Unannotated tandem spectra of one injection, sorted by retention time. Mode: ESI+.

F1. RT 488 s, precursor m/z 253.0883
{253.0891, 8}
{195.0356, 100}
{134.9788, 6}
{116.9688, 80}
{88.9380, 3}
{59.0643, 42}

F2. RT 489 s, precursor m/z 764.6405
{764.6327, 47}
{579.5336, 100}
{575.5043, 14}
{491.3716, 20}
{467.3681, 12}
{327.2923, 3}
{306.2821, 5}
{282.2765, 7}
{184.0754, 5}

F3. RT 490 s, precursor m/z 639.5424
{639.5432, 21}
{622.5508, 7}
{621.6097, 6}
{604.5790, 4}
{604.5346, 100}
{342.3082, 17}
{341.3070, 10}
{340.3151, 5}
{340.2925, 24}
{339.2965, 25}
{338.2804, 7}
{337.2818, 5}
{59.0639, 5}

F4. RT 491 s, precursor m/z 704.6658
{185.0709, 49}
{184.0935, 21}
{184.0719, 95}
{59.0663, 100}

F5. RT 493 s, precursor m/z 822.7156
{822.7119, 100}
{815.6989, 4}
{797.7067, 1}
{797.6549, 1}
{763.6767, 1}
{763.6365, 14}
{763.5839, 1}
{762.6238, 2}
{761.2408, 1}
{730.3483, 1}
{639.6985, 1}
{639.6741, 1}
{639.6438, 6}
{638.6346, 1}
{609.6270, 2}
{184.0736, 16}
{125.0001, 1}

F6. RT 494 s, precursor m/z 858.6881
{841.7179, 24}
{838.6820, 16}
{837.6733, 16}
{799.6003, 15}
{717.6088, 18}
{574.4695, 13}
{474.3854, 12}
{474.3627, 44}
{385.2757, 100}
{195.0352, 35}
{184.0747, 71}

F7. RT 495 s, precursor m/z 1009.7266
{1009.7300, 31}
{815.6997, 100}
{184.0740, 14}

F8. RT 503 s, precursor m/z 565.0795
{565.0830, 8}
{371.0538, 100}
{353.0415, 3}
{329.0071, 13}
{310.9993, 6}
{268.9508, 5}
{195.0364, 27}
{116.9687, 4}

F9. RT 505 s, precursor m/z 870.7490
{870.7464, 100}
{867.9493, 2}
{867.8975, 1}
{812.6824, 3}
{794.6832, 11}
{676.6236, 21}
{632.6325, 6}
{264.2639, 1}
{184.0738, 30}
{59.0637, 3}

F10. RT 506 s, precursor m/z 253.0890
{253.0896, 10}
{195.0360, 100}
{134.9799, 5}
{116.9690, 70}
{114.9534, 3}
{59.0643, 36}

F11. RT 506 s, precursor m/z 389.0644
{389.0676, 5}
{371.0540, 17}
{195.0364, 100}
{134.9791, 5}
{116.9688, 35}

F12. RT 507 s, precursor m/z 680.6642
{680.6700, 100}
{670.6050, 10}
{663.4650, 2}
{663.4371, 1}
{662.6357, 4}
{622.6231, 2}
{607.3887, 1}
{604.6489, 1}
{604.6000, 5}
{603.5333, 1}
{463.3698, 1}
{383.3196, 3}
{381.2968, 2}
{264.2716, 1}
{59.0644, 19}

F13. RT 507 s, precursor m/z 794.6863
{794.6891, 100}
{735.5549, 5}
{632.6417, 5}
{614.6291, 2}
{611.4944, 3}
{609.5687, 2}
{604.5422, 2}
{577.5234, 3}
{520.4003, 2}
{495.4070, 5}
{494.4420, 1}
{494.3840, 5}
{493.3858, 9}
{264.2657, 6}
{184.0771, 7}
{137.1502, 1}

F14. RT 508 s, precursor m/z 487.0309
{445.0276, 9}
{427.0135, 100}
{324.9055, 19}
{232.9773, 16}

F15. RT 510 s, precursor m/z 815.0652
{815.0701, 43}
{797.0552, 68}
{652.6655, 15}
{634.6470, 13}
{621.0413, 100}
{603.0295, 94}
{427.0107, 60}
{324.9071, 5}
{184.0711, 5}

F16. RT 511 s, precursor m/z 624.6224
{624.6199, 23}
{606.6075, 100}
{606.5577, 8}
{604.6033, 4}
{588.5987, 18}
{586.6025, 4}
{341.3105, 4}
{340.2887, 3}
{283.2802, 5}
{282.2792, 5}
{266.2784, 8}
{265.2687, 12}
{264.2652, 4}
{237.2399, 13}
{236.2401, 9}

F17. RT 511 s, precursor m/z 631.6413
{613.6091, 31}
{601.6123, 3}
{283.2830, 11}
{282.2786, 16}
{265.2969, 5}
{265.2721, 52}
{264.2694, 100}
{262.2538, 4}
{253.2715, 4}
{252.2695, 5}

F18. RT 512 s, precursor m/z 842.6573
{842.6605, 99}
{784.5803, 5}
{630.6234, 7}
{195.0362, 100}
{184.0740, 9}
{116.9695, 7}

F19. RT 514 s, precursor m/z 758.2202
{758.2209, 100}
{755.8024, 1}
{741.1982, 1}
{503.1066, 13}
{429.0885, 9}
{415.0368, 6}
{369.1229, 1}
{355.0702, 5}
{341.0182, 8}
{326.9650, 2}
{299.0616, 1}
{295.1027, 1}
{281.0516, 18}
{267.0022, 1}
{221.0839, 4}
{207.0310, 2}
{147.0647, 2}

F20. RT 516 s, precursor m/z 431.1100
{431.1108, 9}
{237.0828, 100}
{195.0363, 61}
{152.9889, 3}
{134.9785, 4}
{116.9686, 19}

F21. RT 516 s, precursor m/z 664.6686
{664.6727, 96}
{646.6445, 100}
{646.5596, 4}
{629.5386, 58}
{628.6414, 5}
{608.4266, 4}
{608.3940, 20}
{607.4100, 4}
{606.6249, 8}
{552.3364, 17}
{496.2738, 17}
{440.2134, 12}
{377.2606, 5}
{296.2901, 5}
{280.2943, 5}
{279.2877, 12}
{278.2845, 29}
{267.2851, 3}
{266.2819, 6}
{264.2667, 14}
{59.0646, 19}

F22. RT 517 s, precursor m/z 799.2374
{781.0823, 8}
{605.0750, 30}
{587.0564, 18}
{411.0474, 100}
{217.0185, 49}

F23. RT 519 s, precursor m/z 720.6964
{720.6944, 89}
{579.5484, 8}
{579.5284, 100}
{184.0717, 8}
{59.0641, 13}

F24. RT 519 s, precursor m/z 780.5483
{780.5526, 100}
{745.6221, 4}
{744.4536, 1}
{721.4787, 13}
{597.4877, 13}
{575.5071, 10}
{475.3419, 1}
{184.0734, 3}
{146.9830, 4}

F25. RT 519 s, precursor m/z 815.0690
{815.0722, 42}
{797.0590, 66}
{621.0402, 96}
{603.0281, 100}
{445.0209, 5}
{427.0108, 60}
{324.9123, 3}

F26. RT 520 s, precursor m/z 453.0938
{453.0918, 47}
{350.8639, 7}
{284.9397, 3}
{259.0659, 100}
{217.0185, 37}

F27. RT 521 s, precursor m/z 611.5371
{611.5439, 100}
{417.2181, 6}
{307.3054, 2}
{59.0604, 2}

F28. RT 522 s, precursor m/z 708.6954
{708.6922, 49}
{663.4542, 6}
{658.6139, 100}
{434.3409, 3}
{59.0618, 6}

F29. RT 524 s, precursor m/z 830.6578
{771.4870, 6}
{770.5806, 4}
{770.4908, 4}
{647.4940, 4}
{618.6152, 10}
{195.0361, 100}
{184.0733, 41}
{116.9683, 6}

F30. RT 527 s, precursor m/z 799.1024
{799.1020, 13}
{781.0827, 14}
{605.0751, 33}
{587.0542, 26}
{411.0460, 100}
{217.0179, 50}

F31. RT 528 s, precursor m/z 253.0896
{253.0918, 10}
{195.0362, 100}
{134.9790, 7}
{116.9685, 73}
{59.0646, 42}

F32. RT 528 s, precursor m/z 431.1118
{431.1109, 8}
{237.0827, 100}
{195.0356, 75}
{116.9685, 19}

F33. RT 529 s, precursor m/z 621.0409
{621.0389, 79}
{603.0304, 56}
{602.6168, 56}
{427.0115, 100}
{354.3784, 13}
{324.9073, 36}
{284.2992, 10}
{266.2831, 53}
{232.9833, 16}

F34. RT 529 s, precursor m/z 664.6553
{664.6568, 100}
{646.6413, 93}
{645.6347, 12}
{629.5372, 37}
{628.6409, 8}
{608.3934, 16}
{552.3348, 18}
{496.2734, 38}
{495.2628, 11}
{440.2095, 5}
{282.2736, 6}
{280.3018, 5}
{264.2691, 6}
{263.2759, 6}
{262.2538, 6}

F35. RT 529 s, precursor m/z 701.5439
{701.5364, 100}
{603.5182, 28}
{447.4129, 18}
{333.1966, 18}
{184.0741, 12}

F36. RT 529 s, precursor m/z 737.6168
{737.6169, 100}
{702.5809, 37}
{638.6391, 2}
{579.5462, 9}
{180.0004, 8}
{179.0006, 5}
{59.0711, 1}
{59.0627, 4}

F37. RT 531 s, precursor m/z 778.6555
{778.6572, 70}
{761.6353, 15}
{743.6227, 100}
{725.6121, 12}
{713.5704, 7}
{593.5623, 3}
{575.4963, 5}
{473.3311, 25}
{461.2982, 7}
{237.0457, 5}
{221.0477, 20}
{193.0160, 4}

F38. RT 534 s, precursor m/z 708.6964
{708.6973, 100}
{650.6414, 2}
{632.6316, 3}
{603.5273, 1}
{575.5109, 1}
{547.4695, 1}
{519.4471, 1}
{463.3773, 1}
{435.3441, 2}
{411.3466, 3}
{409.3344, 2}
{264.2673, 2}
{59.0641, 17}

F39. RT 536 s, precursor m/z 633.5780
{633.5765, 6}
{615.6273, 33}
{603.6317, 6}
{368.3922, 3}
{283.2816, 7}
{282.2779, 13}
{265.2720, 66}
{264.2687, 100}
{253.2712, 5}
{252.2678, 7}

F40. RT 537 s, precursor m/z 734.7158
{734.7093, 55}
{717.5966, 24}
{658.6488, 13}
{609.2477, 24}
{601.5175, 16}
{573.4841, 51}
{547.4624, 19}
{545.4514, 19}
{519.4377, 11}
{517.4218, 28}
{491.4019, 14}
{489.4033, 31}
{489.3875, 20}
{463.3856, 42}
{463.3638, 16}
{439.3947, 31}
{439.3713, 17}
{437.3608, 100}
{435.3615, 14}
{435.3423, 20}
{317.2496, 15}
{184.0735, 50}

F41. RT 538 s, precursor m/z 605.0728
{605.0807, 7}
{587.0397, 9}
{411.0451, 84}
{217.0179, 100}

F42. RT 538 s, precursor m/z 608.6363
{608.6345, 100}
{590.6578, 3}
{590.6262, 25}
{340.3663, 8}
{340.3508, 3}
{286.3188, 8}
{268.3060, 5}
{268.2983, 17}

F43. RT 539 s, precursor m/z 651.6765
{633.6354, 100}
{615.6251, 13}
{603.6271, 4}
{283.2798, 4}
{282.2788, 6}
{265.2714, 23}
{264.2691, 29}
{253.2696, 4}
{252.2658, 3}

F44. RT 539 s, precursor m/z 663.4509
{663.4502, 100}
{607.3973, 33}
{551.3273, 32}
{495.2631, 30}
{439.2008, 17}

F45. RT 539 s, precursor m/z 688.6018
{688.6757, 20}
{688.6511, 36}
{688.6047, 100}
{688.5307, 5}
{688.5023, 4}
{688.4556, 7}
{688.4302, 4}
{688.3228, 5}
{687.6550, 4}

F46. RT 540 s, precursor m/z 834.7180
{834.7144, 100}
{831.8922, 3}
{817.6711, 3}
{816.6769, 4}
{816.5732, 3}
{799.6799, 3}
{775.5564, 3}
{775.5168, 4}
{651.5385, 5}
{640.6608, 8}
{589.4902, 5}
{563.4633, 5}
{561.4460, 11}
{547.4734, 8}
{537.4554, 7}
{535.4376, 8}
{357.0670, 3}
{356.0668, 3}
{355.0725, 7}
{341.0410, 2}
{281.0508, 4}
{184.0730, 34}

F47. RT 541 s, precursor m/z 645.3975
{645.3983, 32}
{626.9904, 100}
{585.1296, 4}
{540.8770, 12}
{524.9845, 19}
{450.9742, 78}
{348.8795, 10}
{195.0413, 10}

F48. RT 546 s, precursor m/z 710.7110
{710.7200, 18}
{634.6373, 18}
{521.4836, 8}
{521.4579, 8}
{493.4193, 100}
{465.3952, 34}
{439.3805, 22}
{430.3948, 22}
{411.3500, 21}
{368.3911, 3}
{284.2997, 6}
{59.0732, 5}

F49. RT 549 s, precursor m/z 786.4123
{786.4175, 100}
{783.9286, 1}
{769.6304, 4}
{751.6045, 1}
{726.5370, 2}
{599.5367, 1}
{599.5034, 3}
{597.4873, 5}
{491.4106, 3}
{489.3974, 6}
{487.3647, 1}
{393.0381, 1}
{358.2268, 1}
{208.0003, 1}
{184.0746, 12}

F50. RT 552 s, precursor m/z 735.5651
{735.5667, 100}
{717.6483, 6}
{637.5441, 3}
{610.2796, 2}
{610.2570, 1}
{552.4916, 3}
{386.0017, 1}
{370.3588, 3}
{369.3579, 2}
{367.2272, 3}
{367.2128, 1}
{367.1659, 1}
{349.2120, 3}
{184.0719, 3}

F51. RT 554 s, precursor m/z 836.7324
{836.7240, 100}
{819.7061, 12}
{819.6641, 8}
{818.6774, 4}
{777.6169, 3}
{653.5962, 5}
{597.4810, 7}
{591.4954, 15}
{577.5121, 5}
{565.4833, 21}
{563.4677, 23}
{549.4855, 26}
{539.4109, 4}
{537.4551, 19}
{535.4330, 4}
{523.4746, 5}
{521.4529, 2}
{515.4150, 5}
{491.4097, 13}
{337.2658, 2}
{229.1860, 3}
{184.0718, 6}

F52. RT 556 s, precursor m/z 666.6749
{666.6719, 100}
{648.6606, 84}
{630.6405, 5}
{382.4101, 13}
{370.3895, 4}
{369.3653, 3}
{316.3213, 3}
{302.3102, 6}
{284.2899, 4}
{266.2831, 6}

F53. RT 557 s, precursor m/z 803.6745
{803.6829, 100}
{786.6266, 6}
{785.6959, 3}
{785.6662, 28}
{761.6592, 4}
{761.6241, 3}
{743.6505, 9}
{743.6172, 41}
{743.4542, 4}
{725.6080, 7}
{701.5710, 10}
{575.5092, 5}
{489.3238, 3}
{473.3273, 16}
{461.2888, 3}
{433.2588, 3}
{431.2887, 4}
{431.2734, 3}
{221.0490, 13}
{184.0742, 3}
{178.9991, 5}
{59.0655, 7}

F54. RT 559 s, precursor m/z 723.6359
{723.6390, 100}
{700.6941, 2}
{700.6549, 3}
{688.6353, 3}
{663.4509, 16}
{621.4205, 1}
{607.3902, 4}
{551.3289, 7}
{495.2599, 3}
{452.2349, 1}
{452.2154, 2}
{451.2140, 1}
{59.0633, 16}

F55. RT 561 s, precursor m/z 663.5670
{663.5652, 100}
{645.6617, 2}
{607.3969, 30}
{551.3285, 25}
{495.2702, 21}
{439.1979, 8}
{383.1398, 3}
{369.3544, 9}
{295.2219, 10}
{277.2187, 3}

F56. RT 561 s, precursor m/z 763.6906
{761.2468, 10}
{746.6409, 41}
{728.6422, 9}
{602.5228, 25}
{576.5053, 39}
{574.4901, 68}
{573.4875, 22}
{548.4729, 18}
{521.4562, 8}
{517.4271, 9}
{492.4098, 11}
{491.4123, 8}
{490.3972, 100}
{489.3932, 43}
{468.4096, 80}
{467.4111, 57}
{466.4005, 41}
{465.3942, 34}
{464.3813, 17}
{463.3818, 27}
{261.2225, 8}
{184.0727, 9}

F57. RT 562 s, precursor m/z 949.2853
{949.2929, 100}
{59.0756, 3}
{59.0680, 6}

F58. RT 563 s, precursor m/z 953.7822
{953.7798, 100}
{906.6526, 5}
{893.6324, 2}
{893.6174, 1}
{876.6215, 12}
{846.5426, 14}
{845.5562, 3}
{759.5738, 34}
{758.5701, 7}
{622.2904, 4}
{185.0815, 1}
{184.0718, 6}

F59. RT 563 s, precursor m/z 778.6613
{778.6635, 100}
{767.6284, 3}
{761.6300, 7}
{761.6119, 3}
{743.6207, 97}
{725.6111, 17}
{491.3414, 5}
{489.3263, 4}
{473.3317, 30}
{461.2986, 6}
{237.0422, 7}
{221.0513, 26}
{209.0145, 5}
{193.0184, 6}

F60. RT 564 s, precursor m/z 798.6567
{798.6595, 100}
{793.6646, 8}
{793.6382, 19}
{793.6115, 13}
{780.5541, 2}
{763.5380, 12}
{747.5005, 9}
{738.4240, 15}
{718.5333, 5}
{713.5754, 7}
{577.5203, 6}
{575.5327, 2}
{575.4972, 22}
{560.4902, 6}
{525.3919, 18}
{520.5083, 17}
{501.3953, 21}
{499.3844, 1}
{185.0754, 2}
{184.0731, 13}
{161.1300, 2}

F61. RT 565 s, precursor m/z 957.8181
{957.8187, 100}
{921.7505, 24}
{897.5659, 7}
{763.5984, 1}
{435.3395, 1}
{184.0706, 3}
{59.0627, 3}

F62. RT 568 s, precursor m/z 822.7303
{822.7277, 100}
{787.6721, 1}
{787.6419, 1}
{763.4808, 1}
{762.6453, 1}
{762.5140, 1}
{759.4398, 1}
{745.6215, 2}
{744.6193, 1}
{639.5732, 1}
{566.5344, 1}
{542.4909, 2}
{540.4803, 1}
{519.4288, 1}
{222.0504, 1}
{184.0722, 2}

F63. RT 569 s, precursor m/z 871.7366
{871.7293, 100}
{819.6448, 1}
{747.6035, 1}
{615.4972, 15}
{614.4773, 1}
{591.5090, 1}
{589.4865, 9}
{588.4610, 1}
{577.5350, 1}
{577.5135, 5}
{575.5025, 1}
{277.2156, 4}
{195.0361, 4}

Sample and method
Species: Homo sapiens
Method: QTOF positive mode
Material: plasma
Dataset: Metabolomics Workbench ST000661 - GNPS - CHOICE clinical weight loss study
